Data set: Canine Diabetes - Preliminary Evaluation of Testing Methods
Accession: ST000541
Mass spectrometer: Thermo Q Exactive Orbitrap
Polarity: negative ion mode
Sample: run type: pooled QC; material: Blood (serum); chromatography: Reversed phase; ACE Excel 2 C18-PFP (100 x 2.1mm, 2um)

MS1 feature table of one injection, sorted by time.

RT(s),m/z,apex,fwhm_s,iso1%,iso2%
867,104.025,3.8e4,2,-,-
867,810.566,4.4e4,27,-,-
867,116.798,7.4e4,1,-,-
867,135.903,3.3e4,7,-,-
868,112.999,1.1e5,4,-,-
868,812.585,4.6e4,17,-,-
868,838.601,4.5e4,9,-,-
868,141.067,3.5e4,10,-,-
869,116.895,1.4e5,10,-,-
869,257.858,5.5e4,103,-,-
870,117.060,7.5e4,2,-,-
870,116.796,8.4e4,2,-,-
870,138.067,5.1e4,4,-,-
870,286.944,4.4e4,2,-,-
870,104.025,3.5e4,2,-,-
871,288.941,3.9e4,2,-,-
871,205.966,7.2e4,3,-,-
872,896.562,3.4e4,7,-,-
874,116.795,8.3e4,5,-,-
874,117.060,1.0e5,1,-,-
874,175.062,4.4e4,2,-,-
874,164.047,3.6e4,3,-,-
874,172.063,3.4e4,2,-,-
874,367.247,3.4e4,2,-,-
874,116.798,6.6e4,2,-,-
875,104.025,4.8e4,2,-,-
875,764.523,6.1e4,32,-,-
875,295.228,3.5e4,2,-,-
876,832.602,2.2e5,117,-,-
876,142.041,3.7e4,3,-,-
877,742.538,4.0e4,2,-,-
877,116.895,1.3e5,2,-,-
877,117.062,5.8e4,2,-,-
878,838.594,3.9e4,3,-,-
878,122.036,1.4e5,1,-,-
878,148.052,9.1e4,1,-,-
878,107.025,8.4e4,4,-,-
878,108.020,7.8e4,1,-,-
878,90.009,7.3e4,1,-,-
878,104.025,5.6e4,1,-,-
878,175.063,3.7e4,1,-,-
878,97.041,3.5e4,2,-,-
878,113.035,3.4e4,2,-,-
879,116.962,1.4e5,3,-,-
879,812.586,4.5e4,8,-,-
879,90.009,5.1e4,2,-,-
879,95.025,4.6e4,2,-,-
879,147.067,4.5e4,2,-,-
879,765.527,3.6e4,6,-,-
879,82.029,3.4e4,2,-,-
881,874.490,1.1e5,93,-,-
881,116.795,6.4e4,2,-,-
881,134.072,5.1e4,2,-,-
881,172.063,3.4e4,4,-,-
881,116.895,1.4e5,5,-,-
881,117.061,1.1e5,2,-,-
881,901.506,3.7e4,2,-,-
881,902.521,1.0e5,88,-,-
882,132.057,9.7e4,3,-,-
882,171.067,6.3e4,5,-,-
882,159.067,5.8e4,2,-,-
882,149.047,5.5e4,3,-,-
882,150.067,4.9e4,3,-,-
882,191.058,3.7e4,2,-,-
882,161.047,3.5e4,2,-,-
882,203.939,3.5e4,2,-,-
882,107.044,1.7e5,6,-,-
882,124.052,1.2e5,4,-,-
882,205.966,8.7e4,3,-,-
882,90.009,5.1e4,2,-,-
882,186.078,4.5e4,2,-,-
882,83.930,3.6e4,7,-,-
882,116.798,7.1e4,2,-,-
882,112.999,1.1e5,5,-,-
882,820.562,3.8e4,23,-,-
883,299.259,1.2e5,3,17,-
883,840.578,4.5e4,8,-,-
884,90.009,3.5e4,1,-,-
884,116.962,1.4e5,6,-,-
884,833.607,8.1e4,86,-,-
884,838.604,4.6e4,16,-,-
885,816.531,3.5e4,17,-,-
885,538.127,7.1e4,106,-,-
885,116.798,4.5e4,2,-,-
886,117.060,7.5e4,3,-,-
886,116.795,7.0e4,1,-,-
886,96.969,6.1e4,23,-,-
886,117.063,4.0e4,2,-,-
886,818.539,3.5e4,2,-,-
887,812.584,4.9e4,12,-,-
887,838.598,4.5e4,8,-,-
888,339.200,8.4e4,19,-,-
888,175.062,5.6e4,1,-,-
888,147.067,4.7e4,2,-,-
888,164.046,3.8e4,3,-,-
888,198.078,3.6e4,1,-,-
888,162.067,3.5e4,2,-,-
888,269.212,3.6e4,3,-,-
888,148.052,7.7e4,2,-,-
888,108.020,6.2e4,3,-,-
888,171.067,6.1e4,2,-,-
888,149.047,5.3e4,6,-,-
888,203.939,4.3e4,2,-,-
888,851.564,4.3e4,32,-,-
888,95.025,3.6e4,3,-,-
889,241.056,8.0e4,2,-,-
889,104.025,5.2e4,2,-,-
889,240.059,1.4e5,3,-,-
889,223.028,8.2e4,4,-,-
889,507.122,5.9e4,3,-,-
889,165.041,1.7e5,3,-,-
889,117.060,8.6e4,2,-,-
889,116.795,6.5e4,4,-,-
890,90.009,5.1e4,1,-,-
890,345.186,7.8e4,2,29,-
890,816.527,3.9e4,5,-,-
891,876.499,5.1e4,73,-,-
891,857.602,3.4e4,2,-,-
891,829.578,2.0e5,121,-,-
891,885.549,4.0e4,23,-,-
891,894.548,6.5e4,83,-,-
891,150.067,3.6e4,5,-,-
891,175.062,3.4e4,1,-,-
892,875.492,7.5e4,71,-,-
892,510.127,3.5e4,8,-,-
892,800.545,1.5e5,113,-,-
892,116.895,1.4e5,13,-,-
892,90.009,6.1e4,1,-,-
892,136.051,1.3e5,1,-,-
892,134.036,1.0e5,1,-,-
892,132.057,1.0e5,1,-,-
892,104.025,5.5e4,1,-,-
892,138.067,4.9e4,4,-,-
892,159.067,4.7e4,4,-,-
892,95.025,4.5e4,1,-,-
892,175.062,4.4e4,1,-,-
892,150.067,4.3e4,1,-,-
892,147.067,4.3e4,1,-,-
892,134.072,4.2e4,6,-,-
892,144.057,3.4e4,4,-,-
893,148.052,9.0e4,1,-,-
893,899.494,7.7e4,72,-,-
893,123.056,6.8e4,1,-,-
893,186.078,4.8e4,2,-,-
893,93.007,7.6e4,49,-,-
893,299.259,5.1e4,3,-,-
893,853.580,2.5e5,94,-,-
893,805.578,1.4e5,114,-,-
893,117.061,9.2e4,2,-,-
894,90.009,4.2e4,1,-,-
894,104.025,4.2e4,1,-,-
894,95.025,3.5e4,2,-,-
895,117.061,7.8e4,2,-,-
895,111.020,3.5e4,3,-,-
895,904.530,3.4e4,14,22,-
895,742.537,3.9e4,6,58,-
895,874.563,1.2e5,33,-,-
895,900.503,6.7e4,68,-,-
895,838.604,5.0e4,7,-,-
895,116.798,6.3e4,4,-,-
896,116.962,1.5e5,6,-,-
896,90.009,5.7e4,1,-,-
896,290.853,5.2e4,119,-,-
896,119.025,3.5e4,1,-,-
896,97.041,3.5e4,1,-,-
896,134.072,3.4e4,2,-,-
896,149.047,5.0e4,2,-,-
896,175.062,4.6e4,2,-,-
897,161.047,3.6e4,3,-,-
897,871.553,3.5e4,4,-,-
897,108.020,7.1e4,2,-,-
897,90.009,7.0e4,1,-,-
897,104.025,5.9e4,1,-,-
897,138.067,5.1e4,2,-,-
897,186.078,4.8e4,1,-,-
897,187.063,3.9e4,1,-,-
897,172.063,3.7e4,2,-,-
897,177.078,3.7e4,1,-,-
897,191.058,3.5e4,1,-,-
897,297.243,7.3e4,2,14,-
897,249.149,6.9e4,3,-,-
899,83.930,3.5e4,7,-,-
900,875.565,6.6e4,32,60,-
900,816.529,3.4e4,10,-,-
900,125.036,3.6e4,4,-,-
900,120.020,3.4e4,5,-,-
900,903.524,6.5e4,75,-,-
900,163.062,1.4e5,3,-,-
900,171.067,7.2e4,3,-,-
900,150.067,5.9e4,2,-,-
900,149.047,5.0e4,2,-,-
900,134.072,4.7e4,1,-,-
900,164.047,3.5e4,2,-,-
900,144.057,3.4e4,2,-,-
901,148.052,1.1e5,3,-,-
901,159.068,8.4e4,2,-,-
901,117.060,7.9e4,2,-,-
901,147.067,6.3e4,3,-,-
901,186.078,5.3e4,2,-,-
901,175.062,4.7e4,4,-,-
